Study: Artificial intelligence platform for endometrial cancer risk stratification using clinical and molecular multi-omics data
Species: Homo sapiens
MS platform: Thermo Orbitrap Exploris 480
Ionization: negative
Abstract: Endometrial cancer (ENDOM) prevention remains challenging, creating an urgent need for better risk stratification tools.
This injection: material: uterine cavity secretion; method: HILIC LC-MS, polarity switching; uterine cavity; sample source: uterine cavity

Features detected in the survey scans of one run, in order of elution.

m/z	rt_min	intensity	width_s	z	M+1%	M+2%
101.061	0.10	8.6e5	8	-	-	-
112.015	0.12	9.7e5	10	-	-	-
75.009	0.13	1.5e6	4	-	-	-
80.917	0.16	1.7e6	6	-	-	-
75.009	0.18	1.6e6	6	-	-	-
87.009	0.21	8.6e5	7	-	-	-
80.917	0.23	1.7e6	4	-	-	-
112.999	0.23	5.8e5	14	-	-	-
111.031	0.24	5.0e5	6	-	-	-
72.009	0.26	6.8e5	3	-	-	-
116.933	0.26	3.2e5	11	-	-	-
128.035	0.29	1.2e6	7	-	-	-
130.944	0.30	1.3e6	5	-	-	-
76.970	0.33	2.2e6	6	-	-	-
80.917	0.33	1.7e6	6	-	-	-
111.031	0.34	6.8e5	3	-	-	-
180.032	0.35	3.5e6	2	-	-	-
192.032	0.35	3.3e6	3	-	-	-
252.002	0.35	2.0e6	3	-	-	-
118.927	0.35	8.9e5	9	-	-	-
144.020	0.36	3.0e6	3	-	-	-
135.020	0.36	2.2e6	2	-	-	-
166.016	0.36	1.4e6	3	-	-	-
182.047	0.36	1.0e6	2	-	-	-
299.188	0.39	2.1e6	3	-	-	-
479.284	0.40	3.6e6	4	-	-	-
96.960	0.40	2.9e6	4	-	-	-
203.087	0.43	3.2e6	8	-	-	-
287.249	0.45	2.9e6	3	-	-	-
315.281	0.45	2.9e6	3	-	-	-
519.068	0.45	2.6e6	3	-	-	-
160.027	0.45	2.3e6	5	-	-	-
152.978	0.46	3.4e6	4	-	-	-
242.013	0.49	2.0e6	3	-	-	-
411.185	0.49	1.9e6	5	-	-	-
169.911	0.49	1.5e6	5	-	-	-
345.222	0.50	3.8e6	2	-	-	-
275.168	0.50	3.2e6	3	-	-	-
107.025	0.50	2.9e6	3	-	-	-
142.051	0.50	2.6e6	3	-	-	-
